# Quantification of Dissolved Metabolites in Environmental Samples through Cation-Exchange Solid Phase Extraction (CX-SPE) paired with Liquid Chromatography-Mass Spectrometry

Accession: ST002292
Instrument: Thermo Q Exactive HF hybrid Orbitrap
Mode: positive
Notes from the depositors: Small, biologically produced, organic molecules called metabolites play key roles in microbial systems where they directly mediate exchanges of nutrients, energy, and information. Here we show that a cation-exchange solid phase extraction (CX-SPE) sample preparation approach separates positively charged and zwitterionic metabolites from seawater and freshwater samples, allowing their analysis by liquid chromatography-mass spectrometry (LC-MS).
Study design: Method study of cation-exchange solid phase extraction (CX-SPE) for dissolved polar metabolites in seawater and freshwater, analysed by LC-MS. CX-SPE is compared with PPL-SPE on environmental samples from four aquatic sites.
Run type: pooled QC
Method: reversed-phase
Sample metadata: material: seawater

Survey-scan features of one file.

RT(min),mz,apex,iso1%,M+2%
7.52,141.014,9.3e4,-,-
7.52,233.118,8.0e4,-,-
7.52,104.532,7.9e4,-,-
7.52,214.943,7.7e4,-,-
7.52,162.547,7.6e4,-,-
7.52,103.034,6.8e4,-,-
7.52,94.547,6.7e4,-,-
7.53,286.157,2.6e5,-,-
7.53,124.544,2.6e5,-,-
7.53,287.164,7.3e4,-,-
7.53,200.033,6.1e4,-,-
7.53,181.048,1.0e5,-,-
7.53,334.180,7.7e4,-,-
7.53,130.533,7.5e4,-,-
7.54,235.075,9.0e4,-,-
7.54,125.082,7.4e4,-,-
7.54,331.133,3.5e5,22,-
7.55,158.154,5.3e5,12,-
7.55,219.102,2.3e5,-,-
7.55,384.181,1.9e5,-,-
7.55,261.149,1.1e5,-,-
7.55,190.123,9.6e4,-,-
7.55,306.149,7.1e4,-,-
7.55,372.160,6.3e4,-,-
7.55,177.091,4.5e5,-,-
7.56,95.044,1.2e5,-,-
7.56,309.908,6.1e4,-,-
7.58,257.117,6.7e4,-,-
7.58,278.910,8.1e4,-,-
7.58,303.123,6.3e4,-,-
7.59,253.086,1.9e5,17,-
7.59,224.201,1.1e5,-,-
7.59,113.060,9.0e4,-,-
7.59,265.105,7.0e4,-,-
7.59,177.128,6.7e4,-,-
7.60,246.243,4.3e5,16,-
7.60,102.092,1.6e5,-,-
7.60,172.170,1.4e5,-,-
7.60,225.094,1.2e5,-,-
7.61,123.551,7.1e4,-,-
7.62,268.064,9.1e4,-,-
7.62,217.123,7.6e4,-,-
7.64,241.086,6.3e4,-,-
7.64,181.090,1.1e5,27,-
7.65,288.939,6.3e4,-,-
7.65,196.017,2.4e5,-,-
7.65,243.243,1.1e5,-,-
7.66,131.534,1.3e5,-,-
7.66,169.009,7.6e4,-,-
7.66,255.157,8.0e4,-,-
7.67,171.138,7.7e4,-,-
7.67,222.542,7.0e4,-,-
7.67,197.154,6.3e4,-,-
7.67,228.062,9.1e4,-,-
7.67,232.528,6.4e4,-,-
7.68,196.550,2.2e5,-,-
7.68,253.041,8.3e4,-,-
7.68,262.050,4.0e5,-,-
7.68,189.065,3.7e5,-,-
7.68,237.001,2.2e5,-,-
7.68,210.572,1.6e5,-,-
7.68,200.586,1.5e5,-,-
7.68,283.006,1.5e5,-,-
7.69,180.575,2.7e5,24,-
7.69,211.115,1.4e5,-,-
7.69,296.038,1.3e5,-,-
7.69,190.560,1.2e5,-,-
7.69,168.546,1.0e5,-,-
7.69,314.090,9.2e4,-,-
7.69,255.011,8.0e4,-,-
7.69,386.999,7.3e4,-,-
7.69,318.556,6.4e4,-,-
7.69,272.186,6.1e4,-,-
7.69,197.569,2.0e5,-,-
7.69,102.092,1.9e5,-,-
7.69,180.544,1.7e5,-,-
7.69,201.043,1.3e5,-,-
7.69,147.035,9.9e4,-,-
7.70,263.084,2.3e5,-,-
7.70,450.083,2.0e5,-,-
7.70,382.043,1.8e5,-,-
7.70,267.104,1.2e5,-,-
7.70,369.621,8.9e4,-,-
7.70,444.199,7.7e4,-,-
7.70,724.207,5.3e5,45,-
7.70,369.102,4.4e5,-,-
7.70,233.063,4.2e5,-,-
7.70,267.099,4.1e5,-,-
7.70,501.096,3.5e5,-,-
7.70,511.626,3.0e5,-,-
7.70,254.574,2.6e5,-,-
7.70,341.065,2.5e5,-,-
7.70,263.580,1.7e5,-,-
7.70,356.611,9.2e4,-,-
7.70,318.095,8.5e4,-,-
7.71,341.601,3.4e5,-,-
7.71,197.048,3.1e5,19,-
7.71,455.129,2.3e5,58,-
7.71,497.136,2.2e5,-,-
7.71,354.033,2.1e5,-,-
7.71,325.080,2.0e5,-,-
7.71,369.107,1.9e5,-,-
7.71,353.132,1.8e5,-,-
7.71,200.038,1.8e5,-,-
7.71,276.588,1.7e5,-,-
7.71,526.145,1.5e5,-,-
7.71,555.696,1.5e5,90,-
7.71,202.043,1.4e5,-,-
7.71,439.122,1.3e5,-,-
7.71,361.623,1.3e5,-,-
7.71,453.135,9.6e4,-,-
7.71,217.082,9.4e4,-,-
7.71,102.128,7.1e4,-,-
7.71,101.071,6.4e4,-,-
7.71,528.142,6.1e4,-,-
7.71,286.073,5.2e5,43,-
7.71,449.656,4.5e5,38,-
7.71,380.631,4.5e5,29,-
7.71,341.615,3.8e5,44,-
7.71,372.101,3.6e5,39,-
7.71,283.074,3.4e5,-,-
7.71,281.078,2.9e5,-,-
7.71,330.059,2.6e5,-,-
7.71,214.321,2.2e5,-,-
7.71,102.092,2.1e5,-,-
7.71,195.050,2.0e5,-,-
7.71,261.563,1.5e5,-,-
7.71,342.613,1.4e5,-,-
7.71,275.594,1.4e5,-,-
7.71,91.055,1.3e5,-,-
7.71,392.636,1.2e5,-,-
7.71,560.674,1.2e5,-,-
7.71,331.037,1.1e5,-,-
7.71,303.589,1.1e5,-,-
7.71,460.126,1.0e5,-,-
7.71,356.086,8.4e4,-,-
7.71,357.079,8.3e4,-,-
7.72,466.659,5.7e5,64,-
7.72,222.541,4.6e5,-,-
7.72,353.127,4.0e5,68,-
7.72,287.071,3.6e5,-,-
7.72,453.628,3.5e5,-,-
7.72,288.071,2.4e5,-,-
7.72,159.011,2.3e5,-,-
7.72,213.859,2.2e5,-,-
7.72,364.118,2.1e5,-,-
7.72,367.106,1.8e5,-,-
7.72,175.535,1.7e5,-,-
7.72,397.086,1.7e5,-,-
7.72,354.089,1.7e5,-,-
7.72,252.046,1.5e5,-,-
7.72,159.024,1.5e5,-,-
7.72,170.027,1.4e5,-,-
7.72,174.954,1.2e5,-,-
7.72,545.122,1.2e5,-,-
7.72,316.053,1.1e5,-,-
7.72,271.097,1.1e5,-,-
7.72,548.065,1.1e5,-,-
7.72,341.017,1.0e5,-,-
7.72,369.604,9.8e4,-,-
7.72,145.170,9.6e4,-,-
7.72,105.045,7.4e4,-,-
7.72,117.058,6.9e4,-,-
7.72,277.098,5.9e5,18,-
7.72,213.277,4.6e5,-,-
7.72,298.042,4.1e5,-,-
7.72,255.116,3.7e5,-,-
7.72,222.543,3.5e5,-,-
7.72,371.085,3.5e5,-,-
7.72,212.074,3.4e5,-,-
7.72,373.099,2.6e5,-,-
7.72,159.027,2.0e5,-,-
7.72,517.142,1.7e5,-,-
7.72,91.042,1.7e5,-,-
7.72,515.146,1.6e5,-,-
7.72,450.141,1.6e5,-,-
7.72,142.000,1.4e5,-,-
7.72,342.103,1.4e5,-,-
7.72,217.562,1.4e5,-,-
7.72,218.090,1.3e5,-,-
7.72,356.059,1.2e5,-,-
7.72,197.046,1.2e5,-,-
7.72,503.093,1.2e5,-,-
7.72,356.092,1.1e5,-,-
7.72,569.141,1.1e5,-,-
7.72,117.733,7.8e4,-,-
7.72,465.119,7.2e4,-,-
7.73,343.090,3.5e5,-,-
7.73,119.063,3.3e5,-,-
7.73,331.616,2.1e5,44,-
7.73,348.610,2.0e5,-,-
7.73,447.347,1.6e5,-,-
7.73,323.091,1.6e5,-,-
7.73,376.126,1.5e5,-,-
7.73,295.601,1.4e5,-,-
7.73,488.155,1.4e5,-,-
7.73,296.000,1.4e5,-,-
7.73,458.129,1.3e5,-,-
7.73,554.099,1.3e5,-,-
7.73,255.102,1.2e5,-,-
